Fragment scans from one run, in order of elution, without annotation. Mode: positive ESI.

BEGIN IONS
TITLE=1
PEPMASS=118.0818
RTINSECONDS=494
110.476 100
END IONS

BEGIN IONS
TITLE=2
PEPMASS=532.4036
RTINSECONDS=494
371.277 100
372.284 17
497.380 17
127.115 6
529.323 5
395.698 4
242.839 4
156.977 4
373.284 4
515.389 4
418.802 4
350.907 3
371.332 3
345.246 3
517.388 3
322.968 3
309.137 2
372.239 2
164.904 2
498.399 2
END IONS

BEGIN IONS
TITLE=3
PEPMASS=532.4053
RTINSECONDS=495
371.279 100
372.287 27
497.385 26
127.115 13
245.185 12
244.988 11
498.380 11
362.964 9
211.996 8
309.970 8
367.250 8
493.747 8
373.265 7
389.286 7
468.374 7
99.111 7
289.109 7
317.095 6
85.097 6
390.286 5
247.930 5
372.873 5
515.376 4
374.099 3
500.010 2
END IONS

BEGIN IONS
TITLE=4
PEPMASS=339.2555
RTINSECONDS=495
337.102 100
198.859 75
320.308 68
238.022 53
281.860 14
END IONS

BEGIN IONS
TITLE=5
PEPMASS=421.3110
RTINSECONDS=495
177.125 100
325.279 79
310.206 58
397.870 50
139.105 23
END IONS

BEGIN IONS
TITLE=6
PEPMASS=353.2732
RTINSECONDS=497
314.295 100
329.886 99
310.875 94
272.844 85
331.297 83
95.013 73
142.086 68
252.279 68
333.288 53
340.896 52
99.063 28
222.906 21
313.823 21
END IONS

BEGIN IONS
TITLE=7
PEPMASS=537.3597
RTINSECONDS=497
332.819 100
537.366 89
477.238 84
171.011 66
282.275 65
302.815 56
507.389 52
227.194 52
499.137 50
409.771 44
535.396 30
482.179 15
END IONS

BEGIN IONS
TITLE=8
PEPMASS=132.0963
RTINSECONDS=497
86.095 100
108.515 68
109.511 38
100.512 25
116.971 25
END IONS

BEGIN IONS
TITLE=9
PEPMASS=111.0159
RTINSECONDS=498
98.006 100
88.025 94
101.010 69
84.079 54
91.003 53
85.054 13
99.883 10
END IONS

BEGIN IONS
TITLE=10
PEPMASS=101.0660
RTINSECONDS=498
101.071 100
100.088 19
END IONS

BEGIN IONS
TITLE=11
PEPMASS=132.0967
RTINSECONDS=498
108.517 100
100.510 71
111.514 26
90.504 24
109.513 24
126.959 13
END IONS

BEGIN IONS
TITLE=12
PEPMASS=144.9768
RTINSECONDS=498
121.965 100
144.976 20
END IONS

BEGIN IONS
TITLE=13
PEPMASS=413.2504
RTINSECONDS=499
366.875 100
395.366 98
360.893 90
410.330 76
411.352 75
398.945 64
200.854 57
284.813 52
184.891 37
337.815 23
117.856 20
END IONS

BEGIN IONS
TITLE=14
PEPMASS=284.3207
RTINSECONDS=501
219.991 100
238.003 69
196.976 31
81.072 24
149.129 23
269.925 22
214.992 19
197.971 19
267.196 18
198.973 18
222.988 18
239.999 16
221.990 15
251.910 13
220.998 13
237.229 13
281.904 12
242.132 12
251.238 10
261.908 10
239.007 7
END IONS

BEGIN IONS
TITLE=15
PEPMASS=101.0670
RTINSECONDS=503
101.069 100
100.075 6
END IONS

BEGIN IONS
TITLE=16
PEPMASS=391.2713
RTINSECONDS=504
149.023 100
167.034 55
199.032 20
279.146 13
331.090 11
370.124 10
113.128 10
389.240 9
280.157 8
133.099 4
276.804 3
END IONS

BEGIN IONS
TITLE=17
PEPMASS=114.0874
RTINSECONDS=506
114.089 100
83.761 3
END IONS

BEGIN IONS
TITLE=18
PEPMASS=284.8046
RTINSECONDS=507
261.892 100
233.940 93
115.964 83
262.897 79
220.866 75
263.892 65
283.118 62
178.160 61
283.260 56
267.899 50
182.893 48
279.903 39
269.097 27
END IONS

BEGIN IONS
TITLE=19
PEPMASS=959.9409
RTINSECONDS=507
786.698 100
569.689 91
576.223 90
190.969 84
207.101 84
825.951 73
791.341 66
623.358 65
471.237 60
454.039 55
412.891 51
731.517 47
940.867 43
577.379 42
436.692 41
938.853 35
653.440 33
553.331 28
701.232 22
420.968 18
567.662 11
END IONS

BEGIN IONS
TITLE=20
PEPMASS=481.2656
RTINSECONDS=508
419.051 100
131.100 88
462.779 77
301.024 59
360.859 44
240.018 20
END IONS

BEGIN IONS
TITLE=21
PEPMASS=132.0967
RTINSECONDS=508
86.094 100
100.012 37
86.876 12
END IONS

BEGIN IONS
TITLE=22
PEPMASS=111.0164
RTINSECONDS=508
88.001 100
85.102 21
END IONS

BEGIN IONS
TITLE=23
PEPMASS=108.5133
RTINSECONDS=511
108.063 100
END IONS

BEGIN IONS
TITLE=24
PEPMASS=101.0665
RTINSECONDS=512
101.070 100
END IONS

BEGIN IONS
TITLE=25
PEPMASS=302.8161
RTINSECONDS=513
261.892 100
162.905 83
251.919 38
216.921 33
192.872 26
162.045 21
301.155 9
END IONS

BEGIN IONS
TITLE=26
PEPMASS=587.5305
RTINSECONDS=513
357.019 100
258.884 91
411.360 89
284.854 88
206.958 87
548.237 87
101.067 79
425.739 76
521.387 71
334.276 58
451.283 57
544.656 57
148.931 45
527.037 45
360.964 43
490.254 39
585.342 37
584.248 24
END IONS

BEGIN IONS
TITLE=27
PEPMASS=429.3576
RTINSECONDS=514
393.376 100
269.222 74
149.092 60
411.370 58
233.148 53
283.248 53
163.110 53
178.901 52
109.096 49
427.369 46
110.102 44
80.943 39
231.218 39
271.206 38
240.178 35
254.242 33
303.261 32
330.282 24
369.315 20
194.946 14
243.071 11
235.165 9
END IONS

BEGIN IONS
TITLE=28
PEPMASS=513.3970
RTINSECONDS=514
446.811 100
342.815 88
410.752 88
313.280 84
345.172 67
470.195 65
372.961 64
493.389 62
510.306 52
456.701 50
494.714 45
103.925 22
END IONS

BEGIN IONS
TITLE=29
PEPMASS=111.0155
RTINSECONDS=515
98.958 100
END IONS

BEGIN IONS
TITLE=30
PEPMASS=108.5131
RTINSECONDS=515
108.080 100
108.043 99
END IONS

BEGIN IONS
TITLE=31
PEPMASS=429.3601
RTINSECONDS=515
125.133 100
161.101 89
131.092 58
211.148 53
122.084 50
171.118 49
226.958 46
225.166 41
394.355 41
367.165 35
284.818 30
427.343 30
393.931 21
END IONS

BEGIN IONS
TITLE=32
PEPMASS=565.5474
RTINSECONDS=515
282.277 100
310.311 42
299.306 35
281.296 22
133.084 22
327.335 17
283.281 15
311.311 13
561.362 13
476.879 11
388.731 11
338.105 10
440.304 9
511.162 9
420.812 9
520.795 9
288.971 9
312.308 8
404.739 8
511.332 7
563.562 4
488.790 3
563.449 3
149.973 3
166.917 2
END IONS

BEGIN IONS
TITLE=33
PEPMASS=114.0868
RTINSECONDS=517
114.089 100
103.308 3
END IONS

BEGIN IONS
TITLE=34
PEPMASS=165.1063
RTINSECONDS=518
165.103 100
123.070 57
135.967 46
124.099 39
END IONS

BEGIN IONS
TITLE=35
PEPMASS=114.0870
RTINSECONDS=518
114.090 100
86.061 9
END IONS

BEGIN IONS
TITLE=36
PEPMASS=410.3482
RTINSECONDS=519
130.049 100
84.048 9
184.890 9
169.163 8
282.315 7
248.795 6
346.884 6
217.126 5
262.830 5
85.073 4
131.051 4
END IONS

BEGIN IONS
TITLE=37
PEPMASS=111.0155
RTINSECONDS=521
109.019 100
106.015 85
98.960 60
END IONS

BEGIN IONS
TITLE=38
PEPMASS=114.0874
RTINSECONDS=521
114.090 100
113.069 15
END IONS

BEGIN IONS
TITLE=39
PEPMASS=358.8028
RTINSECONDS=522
231.929 100
188.903 99
88.044 91
209.924 88
184.888 84
192.919 82
290.960 82
357.188 69
242.847 57
331.983 20
END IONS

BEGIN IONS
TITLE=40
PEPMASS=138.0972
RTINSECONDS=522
138.101 100
111.054 21
END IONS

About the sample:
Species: Homo sapiens
Mass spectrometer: maXis
Extract: ethanol-water 1:1
Method: C18 reverse phase, ESI positive, maXis
Clinical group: healthy
Material: facial skin swab
Data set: Shiseido skin samples
Accession: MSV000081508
